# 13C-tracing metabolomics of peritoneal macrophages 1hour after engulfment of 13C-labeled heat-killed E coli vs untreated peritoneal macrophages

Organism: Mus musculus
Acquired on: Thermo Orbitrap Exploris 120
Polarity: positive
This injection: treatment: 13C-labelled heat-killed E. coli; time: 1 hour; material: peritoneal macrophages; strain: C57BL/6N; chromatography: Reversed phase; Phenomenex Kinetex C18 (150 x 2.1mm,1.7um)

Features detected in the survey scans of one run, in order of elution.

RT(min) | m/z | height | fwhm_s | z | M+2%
3.54 | 74.060 | 1.5e5 | 3 | - | -
3.54 | 72.081 | 1.3e5 | 2 | - | -
3.54 | 90.008 | 8.2e4 | 3 | - | -
3.54 | 141.114 | 6.6e4 | 2 | - | -
3.55 | 113.071 | 6.9e5 | 2 | 1 | -
3.55 | 284.295 | 7.9e4 | 3 | - | -
3.55 | 539.391 | 7.0e5 | 10 | - | -
3.55 | 166.134 | 1.2e5 | 1 | - | -
3.55 | 605.383 | 1.0e5 | 8 | 1 | -
3.55 | 160.074 | 9.9e4 | 1 | - | -
3.55 | 176.106 | 7.3e4 | 10 | - | -
3.55 | 235.167 | 7.2e4 | 4 | - | -
3.55 | 169.108 | 7.2e4 | 2 | - | -
3.56 | 612.505 | 1.4e5 | 2 | 1 | -
3.56 | 128.118 | 1.7e6 | 2 | 1 | -
3.56 | 126.103 | 1.5e6 | 2 | 1 | -
3.56 | 87.092 | 1.5e6 | 2 | - | -
3.56 | 111.092 | 1.0e6 | 2 | 1 | -
3.56 | 112.087 | 9.6e5 | 2 | - | -
3.56 | 153.113 | 9.6e5 | 3 | - | -
3.56 | 151.098 | 4.6e5 | 3 | - | -
3.56 | 99.092 | 4.2e5 | 3 | - | -
3.56 | 155.129 | 3.6e5 | 3 | - | -
3.56 | 140.118 | 3.0e5 | 3 | - | -
3.56 | 136.087 | 3.0e5 | 6 | - | -
3.56 | 114.103 | 2.9e5 | 3 | - | -
3.56 | 131.082 | 2.6e5 | 4 | - | -
3.56 | 152.118 | 2.4e5 | 2 | - | -
3.56 | 125.107 | 2.2e5 | 3 | - | -
3.56 | 109.076 | 1.8e5 | 2 | - | -
3.56 | 150.103 | 1.6e5 | 3 | - | -
3.56 | 115.087 | 1.3e5 | 4 | - | -
3.56 | 196.156 | 1.2e5 | 3 | - | -
3.56 | 139.098 | 1.2e5 | 2 | - | -
3.56 | 99.014 | 1.1e5 | 2 | - | -
3.56 | 170.092 | 9.4e4 | 5 | - | -
3.56 | 111.522 | 7.5e4 | 5 | - | -
3.56 | 183.160 | 7.3e4 | 2 | - | -
3.56 | 84.064 | 7.2e4 | 7 | - | -
3.56 | 110.071 | 1.4e6 | 2 | 1 | -
3.56 | 113.108 | 3.6e5 | 3 | - | -
3.56 | 129.066 | 2.5e5 | 4 | - | -
3.56 | 103.087 | 2.0e5 | 3 | - | -
3.57 | 810.682 | 1.1e5 | 10 | - | -
3.57 | 90.008 | 6.9e4 | 2 | - | -
3.58 | 76.039 | 8.7e4 | 4 | - | -
3.58 | 89.507 | 1.5e6 | 12 | - | -
3.58 | 124.087 | 1.1e6 | 1 | - | -
3.58 | 99.056 | 8.6e5 | 1 | - | -
3.58 | 101.071 | 7.5e5 | 1 | - | -
3.58 | 97.076 | 7.2e5 | 1 | - | -
3.58 | 113.071 | 5.4e5 | 1 | - | -
3.58 | 194.140 | 2.2e5 | 1 | - | -
3.58 | 568.478 | 1.4e5 | 2 | 1 | -
3.59 | 226.951 | 1.3e6 | 2 | - | -
3.59 | 90.977 | 1.1e6 | 1 | - | -
3.59 | 776.233 | 2.5e5 | 3 | 1 | 55
3.59 | 782.189 | 8.5e4 | 3 | - | -
3.60 | 783.186 | 7.0e4 | 3 | 1 | -
3.60 | 524.452 | 9.8e4 | 2 | 1 | -
3.60 | 781.188 | 1.4e5 | 3 | - | -
3.60 | 90.008 | 8.9e4 | 2 | - | -
3.60 | 175.098 | 7.6e4 | 2 | - | -
3.61 | 126.103 | 1.4e6 | 1 | - | -
3.61 | 156.150 | 6.5e4 | 4 | - | -
3.61 | 226.951 | 1.3e6 | 1 | - | -
3.62 | 832.664 | 1.5e5 | 12 | 1 | -
3.62 | 480.426 | 9.3e4 | 2 | - | -
3.62 | 485.381 | 8.2e4 | 2 | - | -
3.63 | 441.355 | 8.9e4 | 2 | - | -
3.63 | 436.400 | 7.1e4 | 2 | - | -
3.64 | 149.082 | 2.3e5 | 8 | - | -
3.64 | 179.129 | 1.6e5 | 3 | - | -
3.64 | 177.113 | 1.4e5 | 3 | - | -
3.64 | 175.098 | 1.2e5 | 2 | - | -
3.64 | 190.109 | 1.1e5 | 4 | - | -
3.64 | 178.109 | 1.1e5 | 3 | - | -
3.64 | 90.008 | 7.7e4 | 2 | - | -
3.64 | 124.087 | 1.6e6 | 1 | - | -
3.64 | 97.076 | 1.3e6 | 1 | - | -
3.64 | 111.092 | 1.2e6 | 1 | - | -
3.64 | 112.087 | 1.2e6 | 1 | - | -
3.64 | 99.056 | 1.1e6 | 1 | - | -
3.64 | 101.071 | 9.8e5 | 1 | - | -
3.64 | 113.071 | 8.5e5 | 1 | - | -
3.64 | 153.113 | 7.8e5 | 1 | - | -
3.64 | 99.092 | 6.6e5 | 1 | - | -
3.64 | 113.108 | 5.1e5 | 1 | - | -
3.64 | 122.071 | 4.7e5 | 1 | - | -
3.64 | 138.103 | 4.4e5 | 3 | - | -
3.64 | 155.129 | 4.3e5 | 1 | - | -
3.64 | 140.118 | 4.2e5 | 1 | - | -
3.64 | 167.129 | 4.2e5 | 1 | - | -
3.64 | 151.098 | 4.0e5 | 1 | - | -
3.64 | 114.103 | 3.5e5 | 1 | - | -
3.64 | 152.118 | 3.2e5 | 1 | - | -
3.64 | 125.107 | 2.7e5 | 1 | - | -
3.64 | 101.108 | 2.6e5 | 2 | - | -
3.64 | 169.145 | 2.5e5 | 1 | - | -
3.64 | 70.065 | 2.3e5 | 2 | - | -
3.64 | 142.134 | 2.2e5 | 2 | - | -
3.64 | 109.076 | 2.1e5 | 1 | - | -
3.64 | 142.098 | 2.0e5 | 2 | - | -
3.64 | 181.145 | 1.8e5 | 1 | - | -
3.64 | 154.134 | 1.7e5 | 1 | - | -
3.64 | 194.140 | 1.7e5 | 3 | - | -
3.64 | 74.060 | 1.7e5 | 1 | - | -
3.64 | 98.071 | 1.7e5 | 1 | - | -
3.64 | 115.087 | 1.7e5 | 1 | - | -
3.64 | 119.082 | 1.5e5 | 2 | - | -
3.64 | 72.081 | 1.5e5 | 1 | - | -
3.64 | 137.082 | 1.4e5 | 2 | - | -
3.64 | 139.123 | 1.3e5 | 1 | - | -
3.64 | 127.123 | 1.2e5 | 1 | - | -
3.64 | 130.134 | 1.2e5 | 2 | - | -
3.64 | 129.102 | 1.1e5 | 3 | - | -
3.64 | 208.156 | 1.1e5 | 3 | - | -
3.64 | 96.068 | 1.1e5 | 3 | - | -
3.64 | 144.113 | 1.0e5 | 1 | - | -
3.64 | 127.087 | 9.9e4 | 3 | - | -
3.64 | 130.098 | 9.3e4 | 1 | - | -
3.64 | 171.160 | 8.7e4 | 2 | - | -
3.64 | 193.145 | 8.6e4 | 3 | - | -
3.64 | 169.108 | 8.4e4 | 4 | - | -
3.64 | 115.123 | 7.6e4 | 3 | - | -
3.64 | 152.082 | 7.2e4 | 7 | - | -
3.64 | 96.056 | 6.6e4 | 3 | - | -
3.64 | 154.097 | 6.6e4 | 1 | - | -
3.64 | 210.171 | 6.4e4 | 3 | - | -
3.65 | 88.076 | 2.2e5 | 18 | - | -
3.65 | 540.159 | 6.0e5 | 6 | 1 | 6
3.65 | 174.090 | 6.7e4 | 3 | - | -
3.66 | 158.154 | 4.9e5 | 13 | - | -
3.66 | 519.139 | 3.5e5 | 5 | 1 | 27
3.66 | 564.197 | 9.9e4 | 5 | - | -
3.66 | 90.008 | 7.9e4 | 2 | - | -
3.66 | 134.042 | 6.6e4 | 4 | - | -
3.66 | 113.071 | 1.3e6 | 1 | - | -
3.66 | 97.076 | 1.1e6 | 2 | - | -
3.66 | 112.087 | 8.8e5 | 5 | - | -
3.66 | 101.035 | 6.2e5 | 1 | - | -
3.66 | 123.079 | 4.7e5 | 3 | - | -
3.66 | 140.082 | 4.3e5 | 1 | - | -
3.66 | 99.092 | 3.5e5 | 1 | - | -
3.66 | 95.061 | 2.1e5 | 3 | - | -
3.66 | 125.071 | 1.5e5 | 1 | - | -
3.66 | 84.081 | 1.1e5 | 8 | - | -
3.66 | 121.064 | 8.5e4 | 5 | - | -
3.66 | 82.053 | 6.6e4 | 7 | - | -
3.67 | 116.107 | 7.2e4 | 90 | - | -
3.67 | 158.964 | 7.8e5 | 29 | - | -
3.67 | 817.592 | 1.1e5 | 4 | - | -
3.68 | 541.121 | 1.6e6 | 5 | 1 | 25
3.68 | 155.129 | 3.9e5 | 5 | - | -
3.68 | 165.113 | 3.4e5 | 5 | - | -
3.68 | 80.037 | 2.2e5 | 8 | - | -
3.68 | 152.118 | 1.6e5 | 4 | - | -
3.68 | 181.145 | 1.4e5 | 4 | - | -
3.68 | 180.124 | 1.2e5 | 4 | - | -
3.68 | 206.140 | 9.8e4 | 4 | - | -
3.68 | 812.607 | 8.1e4 | 2 | - | -
3.68 | 741.560 | 8.0e4 | 4 | - | -
3.68 | 768.493 | 7.8e4 | 4 | - | -
3.68 | 792.585 | 6.7e4 | 4 | - | -
3.68 | 88.112 | 1.2e6 | 17 | - | -
3.68 | 537.139 | 8.0e4 | 5 | - | -
3.68 | 503.108 | 7.4e4 | 6 | - | -
3.68 | 111.522 | 6.6e4 | 6 | - | -
3.69 | 122.071 | 5.7e5 | 3 | - | -
3.69 | 131.082 | 3.7e5 | 2 | - | -
3.69 | 129.066 | 3.6e5 | 3 | - | -
3.69 | 115.050 | 2.5e5 | 3 | - | -
3.69 | 76.039 | 1.5e5 | 2 | - | -
3.69 | 150.103 | 1.2e5 | 4 | - | -
3.69 | 154.134 | 1.2e5 | 4 | - | -
3.69 | 84.064 | 1.0e5 | 2 | - | -
3.69 | 164.043 | 8.3e4 | 7 | - | -
3.69 | 79.029 | 7.2e4 | 17 | - | -
3.69 | 108.068 | 7.0e4 | 6 | - | -
3.69 | 319.224 | 6.6e4 | 8 | - | -
3.69 | 156.077 | 6.6e4 | 4 | - | -
3.69 | 810.600 | 9.5e5 | 4 | 1 | -
3.69 | 740.557 | 1.7e5 | 5 | - | -
3.69 | 536.145 | 1.5e5 | 5 | - | -
3.69 | 752.521 | 1.3e5 | 4 | - | -
3.69 | 766.572 | 1.2e5 | 4 | 1 | -
3.69 | 689.496 | 1.1e5 | 2 | 1 | -
3.69 | 742.573 | 1.1e5 | 4 | - | -
3.69 | 778.537 | 9.8e4 | 4 | - | -
3.69 | 806.649 | 8.4e4 | 6 | - | -
3.69 | 802.536 | 6.5e4 | 4 | - | -
3.69 | 756.552 | 6.6e5 | 5 | - | -
3.69 | 790.573 | 3.4e5 | 4 | 1 | -
3.69 | 828.552 | 2.5e5 | 4 | - | -
3.69 | 816.589 | 2.2e5 | 5 | - | -
3.69 | 86.952 | 1.3e5 | 4 | - | -
3.69 | 854.568 | 1.1e5 | 4 | 1 | -
3.69 | 878.587 | 9.4e4 | 2 | - | -
3.69 | 773.529 | 7.9e4 | 4 | - | -
3.69 | 193.145 | 7.1e4 | 3 | - | -
